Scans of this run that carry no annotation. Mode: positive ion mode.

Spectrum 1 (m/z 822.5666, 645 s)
Strong [above 50% of base peak]: 822.5599
Medium [10-50%]: 226.9501,802.8825,803.2250,803.5466,820.5680
Weak [below 10%]: 268.9619,294.9323,338.1180,342.9872,413.2868,474.9449,546.9883,687.4062,691.4630,701.7100,725.4944,726.1602,763.0227,785.5195,785.9999,786.5190,802.7743,803.8857,816.0770,819.6237,820.2216,821.0436

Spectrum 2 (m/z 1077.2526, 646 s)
Strong [above 50% of base peak]: 1077.2412
Medium [10-50%]: 226.9506,1075.7137
Weak [below 10%]: 158.9610,243.9487,277.1527,320.1574,362.9271,429.3042,430.9026,498.9013,561.3629,770.8384,803.8195,808.0648,839.8515,993.8738,1005.3613,1010.9166,1040.2268,1047.7244,1048.8126,1052.7084,1053.2236,1053.7388,1074.7465,1075.4916,1075.5900

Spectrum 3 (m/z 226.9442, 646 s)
Strong [above 50% of base peak]: 90.9758
Medium [10-50%]: 158.9624

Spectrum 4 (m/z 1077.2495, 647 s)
Strong [above 50% of base peak]: 1077.2432
Medium [10-50%]: 226.9500,1075.7257
Weak [below 10%]: 87.0428,158.9628,294.9459,337.1021,362.9278,430.9138,485.2743,529.1050,563.3708,566.8924,567.8836,679.4568,702.8661,737.5155,770.8568,796.5269,893.6270,970.6779,1048.7295,1052.7003,1070.6693,1074.0387,1075.1937,1075.2903,1075.4952

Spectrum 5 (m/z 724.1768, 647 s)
Strong [above 50% of base peak]: 685.4363
Medium [10-50%]: 233.1727,271.1483,362.9206,389.2472,429.2766,487.3260,505.3376,663.4383,679.4581,686.4365,687.4337,706.1520,706.4830,722.5298,724.1812

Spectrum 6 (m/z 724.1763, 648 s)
Strong [above 50% of base peak]: 685.4303
Medium [10-50%]: 99.0785,226.9512,337.1090,447.2874,496.3282,505.3435,563.3698,621.4250,677.4315,679.4554,680.4691,686.4366,706.0984,706.1502,706.4767,706.8158,718.4872,721.4913,724.1766

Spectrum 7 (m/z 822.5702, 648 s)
Strong [above 50% of base peak]: 822.5593
Medium [10-50%]: 226.9507,803.8807,820.5584
Weak [below 10%]: 118.0987,157.0173,206.1320,430.9043,488.8760,583.3900,685.4284,687.4542,688.6108,751.5273,785.5250,787.0304,787.7159,790.8924,794.4675,802.8969,803.2168,803.5547,804.4525,817.6533,818.8239,819.5700,819.7087,821.0615

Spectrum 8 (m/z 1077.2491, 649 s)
Strong [above 50% of base peak]: 1077.2490
Medium [10-50%]: 1075.7123
Weak [below 10%]: 158.9630,161.0145,226.9491,243.9413,362.9285,430.9114,498.9017,558.8682,590.3697,619.4094,702.8654,704.8552,770.8522,796.5355,808.2849,843.8270,939.0394,1027.7090,1047.1918,1047.7325,1074.2778,1074.7545,1075.2458,1075.3285,1075.4449,1075.4871

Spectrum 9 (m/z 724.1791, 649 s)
Strong [above 50% of base peak]: 685.4357,686.4307
Medium [10-50%]: 175.1282,226.9496,267.1766,273.1656,409.2681,621.4118,679.4492,706.1389,706.4771,706.8151,721.4619,721.4955,724.1761

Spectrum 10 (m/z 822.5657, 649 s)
Strong [above 50% of base peak]: 822.5638
Medium [10-50%]: 226.9468,803.2126
Weak [below 10%]: 342.7241,362.9226,430.8756,583.8633,617.5762,688.6345,726.1606,735.4350,748.9901,785.5079,785.9987,796.3567,797.8680,798.1812,798.5220,802.3354,802.8914,803.5391,803.8716,806.9730,814.2915,818.5784,820.5663,820.9219,821.0547

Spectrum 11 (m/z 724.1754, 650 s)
Strong [above 50% of base peak]: 685.4276,686.4471
Medium [10-50%]: 117.0910,267.1750,409.7660,438.2847,447.2830,496.3350,505.3273,563.3704,621.4135,679.4556,687.4486,706.4714,719.9404,721.5031,721.5462

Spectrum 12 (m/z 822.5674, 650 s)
Strong [above 50% of base peak]: 822.5659
Medium [10-50%]: 226.9514,803.5495,820.5468
Weak [below 10%]: 90.9769,158.9643,216.9193,227.9518,247.8331,280.9670,362.9194,430.9225,442.7885,583.3837,615.5767,686.4388,725.4818,726.4955,751.5104,754.5048,786.5385,797.8574,802.8787,803.2103,819.5427,820.2538,820.8799,821.0449

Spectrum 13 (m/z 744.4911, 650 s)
Strong [above 50% of base peak]: 725.4957,725.8318,726.1622
Medium [10-50%]: 726.5005,744.4951
Weak [below 10%]: 129.9867,150.1046,150.1276,158.9590,212.0118,226.9501,270.9558,362.9236,420.8863,461.4990,472.9123,664.0535,667.5549,724.2561,724.7566,725.1427,725.3240,725.3634,726.0358,726.8326,727.1743,741.9868,742.5105

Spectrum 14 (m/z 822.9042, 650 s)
Strong [above 50% of base peak]: 822.9011
Medium [10-50%]: 226.9493,820.5507
Weak [below 10%]: 84.0923,90.9790,158.9661,265.0945,362.9338,380.2411,420.8824,430.9146,566.8817,649.1020,739.5035,777.0437,786.0054,790.9277,802.5400,802.8695,803.2227,803.5638,803.8898,804.0663,808.5270,820.2271,820.9046,821.0539,821.2421

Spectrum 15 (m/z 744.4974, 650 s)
Strong [above 50% of base peak]: 725.4941,725.8321,726.1649
Medium [10-50%]: 726.5006,744.5018
Weak [below 10%]: 150.1268,158.9622,226.9519,265.9641,332.9659,362.9259,404.9379,474.9262,540.8932,696.6635,724.2515,724.5062,724.8157,725.4110,726.0413,726.8304,727.1416,741.4891,742.5040

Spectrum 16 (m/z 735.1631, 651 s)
Strong [above 50% of base peak]: 226.9510,735.1572
Medium [10-50%]: 90.9763,158.9619,362.9244,421.2385,430.9187,498.9015,689.4411,732.7083,733.4964
Weak [below 10%]: 190.0183,256.1577,324.9623,362.8250,431.9453,447.3029,488.8664,566.8829,647.2380,665.5297,692.2492,704.4482,711.4751,715.4902,731.8082,732.0308,732.5493

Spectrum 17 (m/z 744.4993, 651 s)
Strong [above 50% of base peak]: 725.4957,725.8323,726.1639
Medium [10-50%]: 726.4961,744.4980
Weak [below 10%]: 99.0809,150.1276,200.9512,226.9459,430.9073,724.8107,725.7452,725.9265,726.3040,726.6756,726.8353,741.4861,742.4922

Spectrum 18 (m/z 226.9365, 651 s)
Strong [above 50% of base peak]: 90.9758
Medium [10-50%]: 158.9629
Weak [below 10%]: 91.9793,143.1146

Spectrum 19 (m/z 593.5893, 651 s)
Strong [above 50% of base peak]: 310.3092,593.5926
Medium [10-50%]: 90.9765,158.9583,226.9462,309.3291,311.3181,327.3387,328.3308,590.3732,591.3637
Weak [below 10%]: 184.9806,200.9292,216.9674,223.9575,252.9888,258.0324,284.2658,290.9958,320.8602,327.2317,338.3420,440.9524,454.0988,551.3082,559.8709,590.0404,590.4380

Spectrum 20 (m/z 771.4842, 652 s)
Strong [above 50% of base peak]: 226.9507
Medium [10-50%]: 158.9634,362.9244,430.9124,498.8968,566.8881,725.4958,725.8304,726.1657,768.8472,769.1859
Weak [below 10%]: 90.9788,265.9651,294.9359,499.9014,567.9078,634.8744,706.6279,725.4363,726.4974,734.4852,745.4974,745.8425,768.4959,769.5167,769.6179,769.8547,771.4902

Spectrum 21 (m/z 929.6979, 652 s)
Strong [above 50% of base peak]: 615.5787
Medium [10-50%]: 158.9651,226.9501,587.5376,616.5803
Weak [below 10%]: 267.1950,268.9619,337.1001,352.8993,362.9292,430.9230,442.9499,465.2213,498.9008,588.5849,615.4910,617.5872,624.8470,655.1341,725.4509,725.9633,726.1359,726.9839,862.4555,881.7819,913.0359,925.6301,927.2864

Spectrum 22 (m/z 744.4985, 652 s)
Strong [above 50% of base peak]: 725.4948,725.8293,726.1638
Medium [10-50%]: 726.4994,744.4946
Weak [below 10%]: 150.1295,200.9511,226.9506,362.9234,676.6105,724.8162,725.0936,725.1638,725.4090,725.6617,725.9338,726.8304,727.1654,727.4958,740.8181,741.4920

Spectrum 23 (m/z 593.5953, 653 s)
Strong [above 50% of base peak]: 310.3083,593.5920
Medium [10-50%]: 90.9756,226.9479,309.3236,311.3156,327.3401,329.3471
Weak [below 10%]: 146.9099,158.9657,193.7932,218.9170,233.0800,252.8732,274.9154,336.9349,337.1016,362.9031,422.8728,435.2685,458.8868,479.0181,524.8262,545.5488,550.9863,590.4097,590.5456,591.3603

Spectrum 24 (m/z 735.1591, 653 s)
Strong [above 50% of base peak]: 226.9484,430.9105,735.1567
Medium [10-50%]: 158.9647,294.9434,362.9284,498.8926,689.4417,731.4731,731.8411,733.4807,733.5623
Weak [below 10%]: 80.9466,81.0697,90.9755,150.1289,334.8904,430.8457,438.2869,481.2980,490.3860,527.9332,690.4342,698.4454,705.5082,709.6129,720.5194,732.4626

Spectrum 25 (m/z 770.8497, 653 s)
Strong [above 50% of base peak]: 226.9502
Medium [10-50%]: 158.9641,362.9247,430.9067,498.8953,566.8895,725.5023,725.8222,726.1653,744.5062,744.8290,768.8474,769.1941
Weak [below 10%]: 184.8837,227.9491,294.9373,430.8654,499.9180,500.9005,634.8632,702.8599,720.4407,726.8198,744.1627,745.1723,745.8262,767.5126,768.5101

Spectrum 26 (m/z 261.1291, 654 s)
Strong [above 50% of base peak]: 261.1288
Weak [below 10%]: 80.0498,97.9155,111.0822,122.0589,125.0339,135.1027,144.9721,149.0599,161.0982,189.0927,192.9030,199.1387,213.0562,245.1539

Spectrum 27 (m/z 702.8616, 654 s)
Strong [above 50% of base peak]: 226.9499,430.9124
Medium [10-50%]: 158.9631,362.9237,498.9059
Weak [below 10%]: 184.8892,221.7528,226.9106,227.9507,228.9520,265.9690,294.9388,338.1272,365.1389,430.8243,431.9151,502.9770,566.8892,566.9352,634.8817,669.4357,690.8026,698.9493,699.4533,699.9643,700.0042,700.4667,700.7907

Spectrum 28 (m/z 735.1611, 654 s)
Strong [above 50% of base peak]: 226.9501,735.1602
Medium [10-50%]: 87.0446,90.9749,158.9621,362.9224,430.9130,719.8304,731.8759,733.4821
Weak [below 10%]: 81.0327,181.1247,321.1927,327.0392,385.3731,431.9300,492.9534,498.9146,512.6641,566.8866,580.0202,631.3857,690.4502,691.1173,731.4927,732.4867,732.6129,733.4375

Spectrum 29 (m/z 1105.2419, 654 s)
Strong [above 50% of base peak]: 226.9498,1105.2421
Medium [10-50%]: 362.9234,430.9074,498.8988,858.0841,1076.7338,1077.2535,1077.7495
Weak [below 10%]: 90.9805,105.8606,227.9457,270.9651,316.1994,430.7781,499.9054,566.8765,596.7210,634.8636,702.8691,725.8437,770.8549,828.8815,838.7932,1075.7274,1076.2402,1078.7960,1102.0712

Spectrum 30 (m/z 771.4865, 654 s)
Strong [above 50% of base peak]: 226.9493
Medium [10-50%]: 158.9631,362.9279,430.9081,498.9004,566.8839,725.4891,725.8273,726.1617,726.4902,768.8443,769.1857,769.8562
Weak [below 10%]: 90.9778,226.9071,228.9533,294.9338,296.9109,298.9723,567.8971,634.8671,635.8778,744.8326,745.1639,745.5115,768.5079,769.5206,769.6216

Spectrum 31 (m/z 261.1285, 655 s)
Strong [above 50% of base peak]: 261.1289
Weak [below 10%]: 92.9824,129.0671,161.0982,161.1673,175.0415,259.0858

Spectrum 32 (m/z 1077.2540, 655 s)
Strong [above 50% of base peak]: 1077.2466
Medium [10-50%]: 226.9495
Weak [below 10%]: 158.9611,216.9133,237.1313,276.3270,294.9380,362.9257,430.9106,465.2182,498.8953,566.8980,603.4021,679.4628,702.8589,770.8532,838.8569,906.8068,942.9105,992.1685,996.8674,1058.6805,1074.2714,1074.7646,1075.1820,1075.2864,1075.5123,1075.7205

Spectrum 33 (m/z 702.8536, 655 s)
Strong [above 50% of base peak]: 226.9506
Medium [10-50%]: 158.9627,362.9253,365.1405,430.9143
Weak [below 10%]: 90.9770,184.1033,227.9495,251.9370,257.1584,285.1646,294.9366,298.9722,320.0105,335.1783,498.8864,529.8090,566.8885,582.4069,588.9109,634.8666,669.4160,685.5154,699.4433,699.4774,699.9548,700.0068,700.4763

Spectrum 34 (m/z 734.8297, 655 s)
Strong [above 50% of base peak]: 226.9510,734.8360
Medium [10-50%]: 90.9789,158.9618,229.1462,294.9328,341.2100,362.9197,421.2238,422.2336,430.9096,689.4376,698.9473,731.1567,731.4800
Weak [below 10%]: 99.0737,200.9499,226.9046,324.3705,399.2430,458.2772,475.2791,498.9076,532.6983,698.1089,702.8619,730.9735,733.0027

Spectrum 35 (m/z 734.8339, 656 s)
Strong [above 50% of base peak]: 226.9503,430.9090
Medium [10-50%]: 158.9614,197.1172,362.9228,421.2353,719.4923
Weak [below 10%]: 87.0426,90.9798,164.0017,301.2096,337.1064,352.9113,378.2212,431.9137,447.8960,466.2928,494.3064,498.8990,546.3683,689.4371,690.4570,702.1602,730.8254,731.4830,731.5288,732.4904,732.9792

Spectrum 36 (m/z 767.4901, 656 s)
Strong [above 50% of base peak]: 226.9500
Medium [10-50%]: 90.9748,101.0709,158.9635,362.9215,430.9147,498.8966,566.8779,725.5001,725.8302,726.1624,726.5090,726.8353,744.1149,744.1664,744.4955,744.8264,763.5075,764.1834,764.8607
Weak [below 10%]: 102.0735,294.9392,344.9151,634.8727,745.1600,745.5058,763.8398,764.5202

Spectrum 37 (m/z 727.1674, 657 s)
Strong [above 50% of base peak]: 725.4996
Weak [below 10%]: 727.1693

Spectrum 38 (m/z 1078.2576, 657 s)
Strong [above 50% of base peak]: 1076.7515
Medium [10-50%]: 226.9522,1078.2546
Weak [below 10%]: 158.9657,337.0991,362.9283,430.9155,737.5178,770.8337,838.8448,1074.7793,1075.7253,1076.2478

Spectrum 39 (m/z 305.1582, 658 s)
Strong [above 50% of base peak]: 305.1570
Weak [below 10%]: 91.0536,212.2402,221.1266,228.0158,258.1282,303.1426

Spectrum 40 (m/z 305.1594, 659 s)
Strong [above 50% of base peak]: 305.1588
Weak [below 10%]: 91.0507,176.9440,212.1782,212.2507,238.9507,302.7124,303.1439

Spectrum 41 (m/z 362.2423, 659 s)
Strong [above 50% of base peak]: 226.9493,362.2409
Medium [10-50%]: 90.9756,158.9646
Weak [below 10%]: 105.0319,144.0791,159.9701,163.0798,226.9126,319.0604,360.3615

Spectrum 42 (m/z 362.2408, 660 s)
Strong [above 50% of base peak]: 362.2404
Medium [10-50%]: 90.9754,158.9629,226.9498
Weak [below 10%]: 91.9836,108.9819,129.0529,143.1046,167.0725,196.1470,227.9223,228.9483,230.0587,276.9546,344.2271,360.2421,360.3584

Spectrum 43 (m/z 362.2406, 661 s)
Strong [above 50% of base peak]: 362.2402
Medium [10-50%]: 90.9763,158.9624,226.9521
Weak [below 10%]: 90.9534,159.9725,184.8877,227.9513,268.3144,301.0722,360.3145,360.3488

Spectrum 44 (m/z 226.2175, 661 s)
Strong [above 50% of base peak]: 90.9763
Medium [10-50%]: 158.9622,226.2146
Weak [below 10%]: 97.1012,143.1226,144.0983,184.2039

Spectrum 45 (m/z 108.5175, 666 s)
Strong [above 50% of base peak]: 87.0047,96.0105
Medium [10-50%]: 83.9998,98.0097,101.1000
Weak [below 10%]: 77.9998,86.0065,99.0113,99.9475

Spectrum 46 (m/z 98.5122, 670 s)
Strong [above 50% of base peak]: 87.0044,96.0091
Medium [10-50%]: 97.0110
Weak [below 10%]: 77.9951,86.0096,88.9521,90.0106,90.9473,96.1237

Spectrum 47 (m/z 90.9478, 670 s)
Strong [above 50% of base peak]: 87.0044
Medium [10-50%]: 79.0189,84.9449,88.0050,88.0231,88.0464,89.0007,90.9490
Weak [below 10%]: 83.9977

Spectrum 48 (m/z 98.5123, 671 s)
Strong [above 50% of base peak]: 87.0045,96.0098
Weak [below 10%]: 82.9942,86.0080,86.9048,86.9460,88.0040,90.9473,95.0122,96.9909,97.0110

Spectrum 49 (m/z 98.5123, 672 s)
Strong [above 50% of base peak]: 87.0047,96.0100
Medium [10-50%]: 90.9481,97.0090
Weak [below 10%]: 74.9378,77.9989,86.0068,88.0029,90.8848,95.9898

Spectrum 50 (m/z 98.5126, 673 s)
Strong [above 50% of base peak]: 87.0050,96.0100
Medium [10-50%]: 88.0052,97.0101
Weak [below 10%]: 78.0005,90.9474,91.9513,92.0037,92.9606,95.0138,95.9867

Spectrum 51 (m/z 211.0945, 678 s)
Strong [above 50% of base peak]: 149.0603
Medium [10-50%]: 105.0351
Weak [below 10%]: 77.0275,84.9567,96.0561,105.0100,106.0380,115.9451,130.0884,142.9623,143.9971,150.0642,150.9373,156.1030,164.1026,168.9035,168.9448,170.8705,175.1462,185.0616,188.9292,195.9341,198.0088,206.9357,207.9357,208.9303,211.0947

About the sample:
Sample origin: Homo sapiens
Instrument: maXis
Study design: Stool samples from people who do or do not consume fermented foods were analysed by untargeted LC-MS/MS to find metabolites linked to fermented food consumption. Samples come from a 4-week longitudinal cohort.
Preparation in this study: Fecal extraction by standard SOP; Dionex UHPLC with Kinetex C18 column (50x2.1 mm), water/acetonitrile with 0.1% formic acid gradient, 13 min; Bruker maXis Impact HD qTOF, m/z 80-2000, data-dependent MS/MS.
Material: feces
Title: Danone fermentation study
